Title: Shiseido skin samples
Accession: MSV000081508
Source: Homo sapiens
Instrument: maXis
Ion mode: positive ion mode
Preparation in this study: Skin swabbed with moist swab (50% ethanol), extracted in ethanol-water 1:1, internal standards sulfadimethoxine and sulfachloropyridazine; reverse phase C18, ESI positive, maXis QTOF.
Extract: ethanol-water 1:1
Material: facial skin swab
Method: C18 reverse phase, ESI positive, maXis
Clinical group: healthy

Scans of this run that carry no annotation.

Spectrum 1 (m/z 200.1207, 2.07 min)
95.0847 54
96.9638 15
137.0969 12
146.9649 13
151.0364 14
154.1215 100
155.1321 15
182.9729 7
183.0385 3
191.9400 15

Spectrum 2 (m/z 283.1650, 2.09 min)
89.0586 60
95.0888 12
124.9904 10
133.0837 100
134.0846 10
177.1114 63
195.1192 18
263.1963 10
266.0305 10
275.0723 15

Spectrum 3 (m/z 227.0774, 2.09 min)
113.0352 51
121.0254 59
143.0379 58
147.0515 100
163.9959 52
164.9785 54
169.0616 59
189.0536 52
207.0514 61
211.0765 83

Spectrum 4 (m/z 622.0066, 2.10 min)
269.9371 58
316.9541 60
333.9529 92
334.9350 100
393.9755 70
413.9767 66
415.9630 56
445.2932 53
458.8144 66
596.1102 73

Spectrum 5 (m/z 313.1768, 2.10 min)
99.0706 76
149.0571 97
198.2283 50
225.1387 54
227.0881 54
236.0827 52
255.0742 55
259.0626 60
297.1568 100
297.2210 59

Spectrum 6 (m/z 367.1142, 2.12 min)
189.0458 5
207.0556 4
233.0679 9
233.1005 4
251.0821 7
277.0906 14
321.1232 100
322.1234 24
322.1764 4
357.0411 4

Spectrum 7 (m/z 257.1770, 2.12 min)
107.0808 53
139.0704 48
145.1223 77
159.1229 100
184.9204 63
185.1437 38
188.9716 81
229.9896 56
239.0436 53

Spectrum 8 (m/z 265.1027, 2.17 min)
154.0582 100
174.9161 31
177.0919 33
212.0777 55
213.0741 18
218.9382 27
237.0980 25
239.1083 12
251.0982 15
255.9815 31

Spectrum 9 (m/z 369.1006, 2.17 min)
137.0550 81
195.1192 61
240.8395 62
274.9300 66
302.8839 87
316.0340 96
328.1519 19
340.4078 81
351.8717 100
352.8199 53

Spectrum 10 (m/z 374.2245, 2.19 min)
133.0836 11
163.0739 13
189.1229 11
195.1350 11
227.0807 15
233.1376 9
259.1294 10
328.9901 10
357.2118 100
358.2198 22

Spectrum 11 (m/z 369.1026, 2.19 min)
117.0905 91
167.0668 64
177.0438 71
233.0729 63
242.0264 100
271.9189 64
322.8547 77
329.7155 28
338.1825 68
359.2436 91

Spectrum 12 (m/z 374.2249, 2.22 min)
101.0573 9
133.0872 7
195.1191 19
249.0970 14
272.9099 8
284.8705 7
286.9806 11
356.9031 8
357.2100 100
358.2133 16

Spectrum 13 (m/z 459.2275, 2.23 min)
133.0837 11
141.0536 12
153.0530 22
185.0818 11
215.0919 41
229.1062 20
259.1174 100
260.1224 12
303.1427 20
427.2174 33

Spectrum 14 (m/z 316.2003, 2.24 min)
91.0936 42
102.0932 45
135.0428 44
181.0461 57
194.0636 60
197.0838 83
233.9042 51
253.0984 41
281.1010 100
282.1676 89

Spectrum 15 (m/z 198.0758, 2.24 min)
101.0255 37
145.0515 100
174.9755 44
179.9885 77

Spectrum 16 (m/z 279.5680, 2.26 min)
125.0570 19
150.0256 14
164.0381 16
178.0629 17
185.0783 69
201.0068 16
232.0605 20
247.0669 16
268.0679 100
277.0746 72

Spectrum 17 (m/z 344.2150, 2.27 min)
89.0587 7
133.0851 13
177.1137 9
239.1468 5
327.2008 100
328.2049 12

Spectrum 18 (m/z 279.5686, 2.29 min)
163.0386 38
170.0619 39
185.0782 72
211.0602 50
223.0478 74
233.9004 40
250.0724 39
259.0695 95
268.0732 100
277.0746 80

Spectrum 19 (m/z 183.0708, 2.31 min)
97.9657 29
109.1021 33
124.9734 33
130.0431 49
139.0485 37
141.9717 32
148.0557 35
159.9700 100
161.0672 74
177.9884 35

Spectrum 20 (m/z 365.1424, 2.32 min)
110.0714 42
221.1104 47
227.0800 55
243.8669 44
258.0454 43
277.0748 40
286.0840 50
294.0501 45
318.0701 40
363.1639 100

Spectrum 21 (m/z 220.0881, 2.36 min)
154.0547 36
158.9935 32
162.0910 39
167.0497 59
176.0727 100
189.0404 45
189.0803 61
198.0804 100
203.0875 51
207.0539 69

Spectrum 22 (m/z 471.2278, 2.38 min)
133.0833 34
153.0560 22
171.0597 24
215.0905 35
239.1453 15
241.1078 15
259.1181 100
303.1404 89
347.1749 48
348.1805 15

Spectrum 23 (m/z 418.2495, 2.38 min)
131.0682 4
133.0848 15
177.1097 6
207.1152 5
271.1109 17
272.1244 5
322.9519 5
401.2385 100
402.2453 21
403.2458 13

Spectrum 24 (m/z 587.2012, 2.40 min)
233.0655 7
303.0749 6
321.0841 11
391.1212 12
435.1416 6
453.1623 8
497.1942 10
525.2575 6
541.2156 100
542.2183 22

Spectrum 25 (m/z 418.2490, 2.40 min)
89.0593 5
101.0575 5
133.0872 18
177.1123 11
220.0974 6
239.1574 5
315.0813 8
326.3125 5
401.2374 100
402.2504 8

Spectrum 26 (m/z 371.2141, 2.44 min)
89.0588 47
107.0667 5
133.0849 100
177.1103 76
178.1125 7
221.1381 16
239.1490 16
265.1605 5
283.1750 16
327.2009 11

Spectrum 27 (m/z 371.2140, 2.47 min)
87.0453 8
89.0642 8
133.0853 100
177.1091 27
221.1385 7
265.1651 10
271.1185 8
283.1749 17
294.0989 8
327.1989 11

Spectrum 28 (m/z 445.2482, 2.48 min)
89.0572 39
133.0847 100
145.0827 38
177.1125 20
189.1136 41
195.1244 23
239.1460 40
271.1148 25
293.1268 18
401.2395 18

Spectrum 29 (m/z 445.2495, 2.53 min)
131.0701 16
133.0845 24
173.0987 13
175.0785 17
233.1272 15
239.1461 27
265.1432 100
312.0863 13
357.2605 14
366.0323 13

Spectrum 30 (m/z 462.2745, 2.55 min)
133.0472 82
149.0594 91
149.0968 57
187.0762 64
191.1066 80
203.0650 100
209.1155 52
245.1167 61
246.1213 52
445.2642 60

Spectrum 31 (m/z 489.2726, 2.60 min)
133.0838 83
134.0849 61
151.0932 27
177.1126 63
189.1107 54
229.1108 30
239.1422 64
273.1296 29
315.1354 100
334.1080 48

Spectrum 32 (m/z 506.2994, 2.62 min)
89.0589 10
90.0629 4
101.0551 5
133.0863 19
189.1363 4
309.1919 4
489.2888 100
490.2948 28
491.2878 6
498.4903 5

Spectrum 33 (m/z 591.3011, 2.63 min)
153.0534 46
215.0900 28
239.1471 32
241.1071 26
259.1169 100
303.1432 78
347.1701 77
391.1948 100
435.2221 34
559.2936 35

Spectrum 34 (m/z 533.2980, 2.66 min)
89.0585 27
133.0845 100
145.0833 34
177.1104 28
189.1140 39
221.1401 11
233.1390 19
239.1504 21
295.1773 10
339.1983 10

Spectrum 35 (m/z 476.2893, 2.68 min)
89.0578 8
133.0856 26
177.1112 14
327.2062 3
459.2788 100
460.2834 22
461.2903 3

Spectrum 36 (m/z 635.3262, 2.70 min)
197.0811 21
241.1070 30
259.1176 31
285.1340 24
303.1450 29
347.1692 68
391.1953 100
435.2218 96
479.2511 34
603.3204 28

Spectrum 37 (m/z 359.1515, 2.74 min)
160.0587 49
181.0529 44
189.0434 68
207.0549 74
217.1065 61
233.0684 100
251.0798 87
277.0932 98
337.1522 54
347.1712 46

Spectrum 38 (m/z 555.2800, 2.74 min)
181.0499 100
272.1016 26
343.1004 24
351.9846 24
355.0607 19
359.1667 44
441.3653 20
452.9571 19
473.1054 20
553.3204 38

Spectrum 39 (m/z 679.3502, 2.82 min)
153.0544 25
241.1054 25
285.1318 23
303.1423 27
347.1688 78
391.1949 100
435.2216 76
436.2234 21
479.2490 26
647.3458 33

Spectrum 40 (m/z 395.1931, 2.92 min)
89.0593 35
133.0849 40
153.0540 50
173.0774 61
177.1114 29
217.1048 89
239.1474 26
261.1299 87
305.1564 100
349.1841 30

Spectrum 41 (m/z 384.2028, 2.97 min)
89.0587 33
109.0273 46
133.0853 52
151.0977 43
152.0976 34
177.1124 37
195.1229 100
239.1464 65
241.1068 41
283.1772 31

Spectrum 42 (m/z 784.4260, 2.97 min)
153.0530 37
241.1088 38
285.1313 34
391.1964 38
435.2194 100
479.2479 84
523.2722 91
524.2756 22
567.3015 66
735.3984 54

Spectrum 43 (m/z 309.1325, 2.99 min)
99.0769 37
137.0632 43
139.0507 97
147.0262 57
181.0480 100
189.0449 49
210.9996 49
265.1324 78
307.0738 40
307.1407 42

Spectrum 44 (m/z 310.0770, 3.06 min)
163.0327 42
167.0704 100
170.0578 43
218.0517 75
237.0268 51
239.0772 44
259.0504 44
263.1008 44
293.0722 51
295.0844 47

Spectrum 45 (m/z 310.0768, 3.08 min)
97.0297 76
98.9729 71
127.0370 63
166.0186 58
167.0750 100
227.0614 57
247.2015 70
264.0267 75
286.0721 66
294.0746 73

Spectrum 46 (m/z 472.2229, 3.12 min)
133.0848 85
195.1218 63
217.1036 100
261.1293 90
283.1737 68
305.1590 70
327.2054 65
469.2277 86
469.7361 72
470.2360 66

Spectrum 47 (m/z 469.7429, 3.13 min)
133.0846 61
173.0788 59
195.1228 55
217.1041 94
239.1494 54
261.1320 100
305.1584 87
349.1866 80
393.2121 65
435.2161 57

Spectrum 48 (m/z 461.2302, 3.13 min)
89.0589 45
173.0776 51
197.0823 42
217.1014 98
261.1331 100
305.1595 90
349.1901 50
391.1968 50
393.2094 53
435.2095 31

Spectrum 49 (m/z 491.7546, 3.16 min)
133.0860 38
217.1068 60
261.1301 100
305.1548 54
349.1826 76
393.2044 53
435.2201 52
437.2411 37
467.2495 37
479.2490 46

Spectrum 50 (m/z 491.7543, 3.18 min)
133.0864 48
153.0551 50
173.0791 99
195.1241 53
261.1342 97
305.1578 64
321.1188 71
349.1820 100
373.1918 65
491.7496 60

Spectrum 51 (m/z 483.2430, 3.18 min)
153.0572 24
173.0764 38
217.1028 35
261.1306 100
283.1794 24
305.1550 89
356.8182 28
428.8640 30
435.2219 22
437.2354 39

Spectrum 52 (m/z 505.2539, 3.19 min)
109.0276 66
153.0544 100
189.1178 43
217.1051 59
261.1337 79
349.1911 43
383.0716 43
393.2068 42
482.7134 59
498.4917 47

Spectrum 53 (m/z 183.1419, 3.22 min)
97.9869 5
100.0773 5
113.9612 4
147.9856 4
150.0578 5
156.1388 100
157.1378 4
159.9646 12
162.0109 7
177.9764 4

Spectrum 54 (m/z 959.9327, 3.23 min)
195.1302 69
439.6688 76
497.1699 74
557.0895 70
662.2462 84
713.9810 63
732.0042 100
756.3997 91
784.1907 64
878.6717 72

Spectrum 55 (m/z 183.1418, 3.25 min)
97.9695 8
100.0763 21
123.0416 9
139.0383 7
141.9600 12
156.1372 100
157.1434 12
159.9674 19
162.0081 9
165.0892 7

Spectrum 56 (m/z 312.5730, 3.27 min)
181.0486 100
182.0538 24
192.9810 5
215.0181 5
219.0106 7
237.0229 9
291.0448 6
295.0529 8
301.0755 47
302.0765 6

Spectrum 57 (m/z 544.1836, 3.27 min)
181.0493 100
182.0519 8
185.0808 21
186.0857 7
199.0611 14
325.0938 7
337.1037 4
343.1020 22
344.1032 14
527.1749 4

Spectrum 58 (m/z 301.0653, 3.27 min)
127.0362 13
181.0487 100
237.0256 17
237.1351 10
247.0112 12
257.0352 12
276.0322 14
277.0188 13
278.9479 11
280.0290 16

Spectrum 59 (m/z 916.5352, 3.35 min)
133.0848 100
177.1096 55
221.1457 22
341.9335 25
520.1230 23
677.9963 35
789.9976 40
834.2587 22
899.5334 24
900.5502 22

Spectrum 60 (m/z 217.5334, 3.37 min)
110.0997 12
112.9912 11
140.9857 12
151.0409 100
152.0431 31
181.0422 13
206.0307 33
206.1762 3
206.9953 30
215.0580 14
